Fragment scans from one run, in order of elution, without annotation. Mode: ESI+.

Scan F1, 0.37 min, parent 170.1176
**>70%** 55.0536
**30-70%** 135.0731 152.0709
**10-30%** 153.0602 125.0888 142.1127
**<10%** 152.0579

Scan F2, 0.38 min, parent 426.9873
**>70%** 135.0027 344.9848 262.9822
**10-30%** 426.9879 299.0064 230.0984 299.1430
**<10%** 130.9376 104.9935 299.0908 186.9953 230.1680 217.0819 128.0685

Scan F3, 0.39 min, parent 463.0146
**>70%** 344.9844 262.9805 135.0033
**30-70%** 299.0112
**10-30%** 230.0990 426.9871
**<10%** 186.9940 299.1665 463.0164 217.0036 268.9984 343.8810 217.0851 217.1064 345.3285 198.9888

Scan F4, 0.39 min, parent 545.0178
**>70%** 344.9838 262.9813
**30-70%** 299.0102
**10-30%** 508.9875 135.0018 426.9888 463.0129
**<10%** 545.0152 268.9966 186.9946 217.0794 509.1857

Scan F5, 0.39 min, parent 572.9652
**>70%** 344.9855
**30-70%** 262.9810 299.0097
**10-30%** 508.9950 426.9888 545.0248 268.9957 135.0030
**<10%** 463.0151 186.9969 230.1020 285.0785 410.9357 381.0164 217.0813

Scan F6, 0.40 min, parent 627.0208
**>70%** 344.9847
**30-70%** 262.9804 508.9928
**10-30%** 590.9912 299.0099 426.9870
**<10%** 268.9976 545.0212 463.0107 186.9942 135.0007 328.9227

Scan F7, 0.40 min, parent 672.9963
**>70%** 344.9842
**30-70%** 508.9897 262.9807
**10-30%** 299.0087 426.9897 590.9933 545.0181
**<10%** 672.9898 463.0136 268.9969 186.9952 381.0069

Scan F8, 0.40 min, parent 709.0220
**>70%** 344.9844
**30-70%** 508.9918 262.9807
**10-30%** 590.9933 426.9847 299.0080 673.0040 545.0185
**<10%** 463.0178 627.0296 268.9991 672.9875 591.2316 484.9352 381.0901 492.9411 186.9952

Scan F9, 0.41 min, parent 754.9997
**>70%** 344.9838
**30-70%** 508.9905 262.9807
**10-30%** 590.9958 673.0002 426.9883 299.0103 755.0002
**<10%** 463.0149 545.0181 186.9988 269.0032 627.0262 463.1302

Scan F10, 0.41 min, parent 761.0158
**>70%** 344.9849
**30-70%** 508.9908 262.9796 590.9963
**10-30%** 754.9962 299.0080 673.0038 426.9849 268.9981 515.0064 545.0188 433.0026 761.0093
**<10%** 186.9950 672.9830 463.0143 597.0173 673.2407

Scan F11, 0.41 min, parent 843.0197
**>70%** 344.9832
**30-70%** 508.9908 262.9829 590.9932
**10-30%** 433.0044 268.9999 515.0131 761.0218 597.0141 426.9869 299.0128 545.0157 320.9329 754.9987 463.0146
**<10%** 843.0112 186.9949 679.0297 672.9925 755.0274 627.0119 709.0165 679.0060 627.1474 430.9494 427.0070 390.9519 673.0058

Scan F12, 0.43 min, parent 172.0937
**>70%** 59.0626
**10-30%** 157.0888 172.0964
**<10%** 114.0946 109.1024 155.1079 67.0575

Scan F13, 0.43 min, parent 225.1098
**>70%** 172.0917
**30-70%** 172.1075 157.0872
**10-30%** 173.1200 74.0670 60.0553 73.0635
**<10%** 73.0713 59.0521

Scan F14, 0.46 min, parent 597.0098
**>70%** 433.2419
**30-70%** 388.1884 387.1813 268.9981
**10-30%** 409.1595 194.1141 186.9937 410.1647 254.1749 351.2285 351.1373 351.1880 432.2323
**<10%** 225.1162 147.0649 254.1664 269.0151 256.1293 267.1200 260.9693 255.0999 129.0995 441.5201 268.1371 350.9992

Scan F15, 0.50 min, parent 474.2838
**>70%** 88.1130 445.2326
**30-70%** 474.2830 432.2364
**10-30%** 387.1789
**<10%** 88.0764

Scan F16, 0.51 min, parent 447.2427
**>70%** 425.1331
**10-30%** 447.2433 59.0626
**<10%** 60.0680

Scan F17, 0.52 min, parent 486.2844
**>70%** 425.1342
**30-70%** 447.2419
**10-30%** 486.2808 100.1131
**<10%** 447.2828 447.2978

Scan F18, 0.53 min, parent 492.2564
**>70%** 425.1338
**30-70%** 486.2824 447.2428
**<10%** 447.2902 492.2562 106.0870 486.3317 387.1704 410.1667 486.1506 363.1714 419.2443 475.3098 475.2867

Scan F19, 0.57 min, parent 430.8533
**>70%** 389.1844
**10-30%** 389.2452 267.2014 133.0678
**<10%** 267.1137 151.0981

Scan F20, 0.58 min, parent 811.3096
**>70%** 425.1340 460.2663
**30-70%** 415.2098
**10-30%** 488.2979
**<10%** 811.3029 281.1366

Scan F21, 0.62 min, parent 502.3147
**>70%** 502.3165 437.1933
**30-70%** 88.1129
**<10%** 500.3776 415.2116 483.3542

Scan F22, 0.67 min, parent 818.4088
**>70%** 473.2631
**30-70%** 415.2100
**10-30%** 432.2346 516.3311
**<10%** 387.1792 119.0855 445.2339 818.4092

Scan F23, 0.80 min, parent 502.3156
**>70%** 437.1935
**10-30%** 502.3164 415.2115 88.1132
**<10%** 334.2956 450.2036

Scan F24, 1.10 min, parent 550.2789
**>70%** 149.0231
**30-70%** 550.2818
**10-30%** 119.0499 167.0349 399.1815 391.2856 265.1078
**<10%** 119.0853 191.0700 205.0867 505.2166 209.0761 313.1406 129.0549

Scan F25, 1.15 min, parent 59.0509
**>70%** 59.0630

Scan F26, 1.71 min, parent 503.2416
**>70%** 503.2424
**30-70%** 119.0845
**<10%** 369.1667 249.1164 133.0650

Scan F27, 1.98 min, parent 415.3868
**>70%** 336.3256
**30-70%** 415.3905
**10-30%** 319.2991 142.1591 210.1857 352.3187
**<10%** 335.2961 301.2885 175.1467 224.2021 212.1994 209.1846

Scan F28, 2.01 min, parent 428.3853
**>70%** 59.0626
**30-70%** 428.3844 336.3279 412.3879 319.2961
**10-30%** 301.2826 383.3379 354.3373
**<10%** 336.2343 271.1541 412.2932 226.1875 193.1965 336.1772 270.2381 266.2599 228.2074 149.1330

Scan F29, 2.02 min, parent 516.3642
**>70%** 516.3616
**30-70%** 457.2906
**10-30%** 336.3241 428.3855 413.2669
**<10%** 327.2859 319.2988 412.3907 428.3335 161.0179 179.0285 228.1974 104.1091 301.2818 131.0082 333.2973 412.4031 412.2446 175.1433 336.1230 395.2648

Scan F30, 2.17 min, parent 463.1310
**>70%** 410.3703
**30-70%** 299.0617
**10-30%** 223.0658 297.0863 225.0380
**<10%** 167.0559 355.0707 445.1254 316.9690 285.1476 283.0305

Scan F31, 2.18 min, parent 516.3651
**>70%** 516.3613
**30-70%** 457.2899
**10-30%** 410.3732
**<10%** 299.0596 413.2624 327.2880 223.0631 393.3158 297.0805 410.2885 225.0451 371.1112 179.0297 131.0092 209.1067 303.0178 167.0547 457.2651 360.0306 161.0186 499.3476 463.2715

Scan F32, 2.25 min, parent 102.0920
**>70%** 60.0467
**10-30%** 60.0826 102.0922

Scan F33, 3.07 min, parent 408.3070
**>70%** 367.2811 149.0231
**30-70%** 250.1756
**10-30%** 408.3081 236.1611 391.2856 266.1722 167.0326 406.2921
**<10%** 371.1004 206.1497 350.2821 362.3000 371.2072 136.0723 195.1222 367.3178 178.1173 164.1049 355.0760 150.0862 57.0728 391.3411 71.0877 220.1651 221.1782 249.1682

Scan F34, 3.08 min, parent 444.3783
**>70%** 59.0627 367.2799 149.0220
**30-70%** 250.1770 408.3083 444.3776 391.2836 236.1611
**10-30%** 266.1686 406.2928 167.0327 408.3680 191.0683 220.1677 209.0797
**<10%** 192.1307 279.1578 150.0903 391.3410 178.1196 206.1491 362.3129 222.1838 427.3036 303.0211 373.2634 328.2227 195.1218

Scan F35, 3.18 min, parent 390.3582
**>70%** 327.2875
**30-70%** 345.2989
**10-30%** 253.2512
**<10%** 362.3234 271.2614 390.3570

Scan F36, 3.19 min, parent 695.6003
**>70%** 351.3066
**10-30%** 327.2879 695.5965 345.2992

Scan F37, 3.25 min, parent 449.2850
**>70%** 367.2806
**10-30%** 443.2670 327.2200
**<10%** 345.2302 369.2659 59.0625

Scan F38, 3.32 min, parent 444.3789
**>70%** 59.0627 444.3780
**30-70%** 328.2232
**10-30%** 346.2343 399.2480 388.2771 370.2684 384.2496
**<10%** 327.2174 427.2959 369.2678 430.3291 299.1574 345.2248 370.2970

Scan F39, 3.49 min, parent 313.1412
**>70%** 149.0232
**30-70%** 149.9709
**10-30%** 167.9823 205.0835 172.9873 131.9595 154.9847 234.0663
**<10%** 192.0176 91.0587 215.0353 213.0191 191.0687 181.9967 163.9838 155.0787

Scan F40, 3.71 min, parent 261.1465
**>70%** 158.0124
**30-70%** 195.0509 141.0108 177.0593 238.0680 196.0566 98.9757 140.0044 177.0443 218.0682 201.0603 237.0772 159.0187
**10-30%** 195.0190 200.0627 178.0428 196.0185 219.0889 159.0522 156.0972 196.0713
**<10%** 196.0347 67.0544

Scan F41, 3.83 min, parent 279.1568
**>70%** 149.0226 219.0555 195.0169
**30-70%** 177.0426 237.0636 177.0067 195.0538
**10-30%** 98.9756 219.0894 237.1022
**<10%** 173.0504 116.9857 209.0810 134.9966 158.9972 121.0289 201.0449 237.0283 159.0311 191.0686 205.0851 171.0363 277.0969 200.0610 220.0909 183.0357 129.0678 153.0738

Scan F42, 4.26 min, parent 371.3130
**>70%** 371.3131
**30-70%** 59.0617 147.0641
**10-30%** 129.0529 259.1856
**<10%** 57.0741 326.0028

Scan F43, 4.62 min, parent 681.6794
**>70%** 338.3415
**30-70%** 344.3490
**10-30%** 321.3144
**<10%** 681.6791 303.3038

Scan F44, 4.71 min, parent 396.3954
**>70%** 360.3221
**30-70%** 59.0626 383.3300
**10-30%** 383.3946
**<10%** 396.3938

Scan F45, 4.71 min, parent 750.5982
**>70%** 413.2636 360.3220
**10-30%** 383.3291
**<10%** 383.3955 396.3911 750.6019 351.3475 338.3400

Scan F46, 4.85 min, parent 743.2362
**>70%** 730.2411
**30-70%** 743.2358
**10-30%** 59.0623
**<10%** 445.1215 730.5553

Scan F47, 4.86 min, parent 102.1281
**>70%** 60.0461
**30-70%** 102.1274
**10-30%** 60.0826

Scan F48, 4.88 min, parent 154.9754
**>70%** 143.1557
**30-70%** 143.1175 149.9713
**10-30%** 54.9377 69.9619 71.9452
**<10%** 54.9495 131.9606

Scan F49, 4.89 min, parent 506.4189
**>70%** 449.3368
**30-70%** 88.1130 449.3649
**10-30%** 506.4135 215.0319 192.0184 234.0641
**<10%** 149.9717 143.1532 155.1156 155.0798

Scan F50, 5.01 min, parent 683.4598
**>70%** 625.4073 670.4641
**30-70%** 683.4611 642.4354
**10-30%** 505.3514
**<10%** 385.2940 59.0629 519.3294

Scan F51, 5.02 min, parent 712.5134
**>70%** 625.4078 683.4602 670.4644
**30-70%** 712.5126
**10-30%** 642.4306
**<10%** 505.3452 88.1137 385.2934 519.3157 623.3024 607.3943

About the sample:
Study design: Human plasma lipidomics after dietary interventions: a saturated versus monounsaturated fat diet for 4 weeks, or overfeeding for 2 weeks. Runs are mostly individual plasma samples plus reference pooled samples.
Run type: pooled QC
Data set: Metabolomics Workbench ST000668 - GNPS - Diet manipulation on the lipidome
